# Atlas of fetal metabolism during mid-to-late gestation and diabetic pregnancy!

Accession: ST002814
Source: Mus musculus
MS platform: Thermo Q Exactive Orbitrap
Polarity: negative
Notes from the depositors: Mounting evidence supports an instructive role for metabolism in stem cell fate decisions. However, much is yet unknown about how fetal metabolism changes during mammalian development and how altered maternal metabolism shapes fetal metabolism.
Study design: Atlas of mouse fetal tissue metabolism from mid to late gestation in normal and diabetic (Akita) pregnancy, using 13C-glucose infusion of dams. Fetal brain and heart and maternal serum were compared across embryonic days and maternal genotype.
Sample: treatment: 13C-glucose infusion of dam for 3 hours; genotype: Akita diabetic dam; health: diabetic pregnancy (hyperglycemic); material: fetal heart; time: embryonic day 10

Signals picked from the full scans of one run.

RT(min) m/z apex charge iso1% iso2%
8.98 210.0143 6.5e4 - - -
8.98 136.9481 5.0e4 - - -
8.98 239.0588 4.8e4 - - -
9.03 194.9070 4.6e5 - - -
9.03 684.8292 4.6e5 - - -
9.03 176.9428 3.9e5 - - -
9.03 308.0566 3.5e5 - - -
9.03 167.0007 3.2e5 - - -
9.03 140.9160 3.2e5 - - -
9.03 292.7910 2.8e5 - - -
9.03 238.8934 2.2e5 - - -
9.03 194.9233 2.2e5 - - -
9.03 220.8831 2.0e5 - - -
9.03 791.3192 2.0e5 1 29 -
9.03 118.9501 2.0e5 - - -
9.03 176.9980 1.9e5 - - -
9.03 322.0438 1.6e5 - - -
9.03 115.0750 1.6e5 - - -
9.03 122.9054 1.6e5 - - -
9.03 406.0330 1.6e5 - - -
9.03 212.0741 1.6e5 - - -
9.03 143.1064 1.6e5 - - -
9.03 176.9512 1.5e5 - - -
9.03 176.9454 1.5e5 - - -
9.03 292.8520 1.5e5 - - -
9.03 292.9896 1.4e5 - - -
9.03 80.9620 1.4e5 - - -
9.03 938.2828 1.2e5 - - -
9.03 300.8495 1.2e5 - - -
9.03 889.2955 1.2e5 - - -
9.03 195.0224 1.2e5 - - -
9.03 96.9525 1.1e5 - - -
9.03 176.9666 1.1e5 - - -
9.03 279.9856 1.1e5 - - -
9.03 742.3310 9.5e4 - - -
9.03 978.7582 9.4e4 - - -
9.03 318.8599 8.7e4 - - -
9.03 390.9870 7.8e4 - - -
9.03 588.8564 7.8e4 - - -
9.03 232.8928 7.6e4 - - -
9.03 91.2422 6.9e4 - - -
9.03 78.9618 5.4e4 - - -
9.08 96.9624 4.9e5 - - -
9.08 101.0594 3.2e5 - - -
9.08 293.0542 2.4e5 - - -
9.08 78.9760 1.1e5 - - -
9.08 292.9615 9.7e4 - - -
9.08 336.0710 6.4e4 - - -
9.08 180.9509 6.1e4 - - -
9.14 230.9902 5.3e5 1 27 21
9.14 194.9195 4.1e5 - - -
9.14 445.0519 3.6e5 - - -
9.14 179.0548 3.4e5 - - -
9.14 220.1778 1.6e5 - - -
9.14 292.8746 1.4e5 - - -
9.14 292.8617 1.4e5 - - -
9.14 176.9066 1.3e5 - - -
9.14 105.0177 8.0e4 - - -
9.14 96.0077 5.5e4 - - -
9.14 154.0859 3.8e4 - - -
9.20 414.8448 4.0e5 - - -
9.20 356.9985 2.7e5 1 33 -
9.20 116.0056 2.2e5 - - -
9.20 196.8937 1.8e5 - - -
9.20 117.0089 1.6e5 - - -
9.20 236.9910 1.4e5 - - -
9.20 880.7825 1.3e5 - - -
9.20 363.0187 1.2e5 - - -
9.20 496.8615 7.4e4 - - -
9.20 130.0859 6.5e4 - - -
9.20 82.0046 5.3e4 - - -
9.20 118.0124 4.9e4 - - -
9.26 259.0217 4.3e5 - - -
9.26 265.0420 2.2e5 - - -
9.26 262.9956 1.8e5 - - -
9.26 262.0319 1.4e5 - - -
9.26 260.0249 1.4e5 - - -
9.26 706.8115 1.1e5 - - -
9.26 261.0286 1.1e5 - - -
9.26 135.9437 1.0e5 - - -
9.26 182.9704 6.8e4 - - -
9.26 374.9463 6.7e4 - - -
9.26 225.9981 6.4e4 - - -
9.26 152.9257 4.8e4 - - -
9.26 88.0390 4.4e4 - - -
9.26 186.1123 4.3e4 - - -
9.26 137.9391 3.7e4 - - -
9.26 185.0805 3.1e4 - - -
9.26 137.9803 2.9e4 - - -
9.31 198.0032 3.4e5 1 8 -
9.31 189.0505 1.5e5 - - -
9.31 454.9745 7.6e4 - - -
9.31 292.0424 7.1e4 - - -
9.31 293.0457 6.6e4 - - -
9.31 212.0192 5.9e4 - - -
9.31 276.9698 5.9e4 - - -
9.31 902.7644 4.9e4 - - -
9.31 180.9895 4.3e4 - - -
9.31 390.0191 4.0e4 - - -
9.31 482.9212 3.6e4 - - -
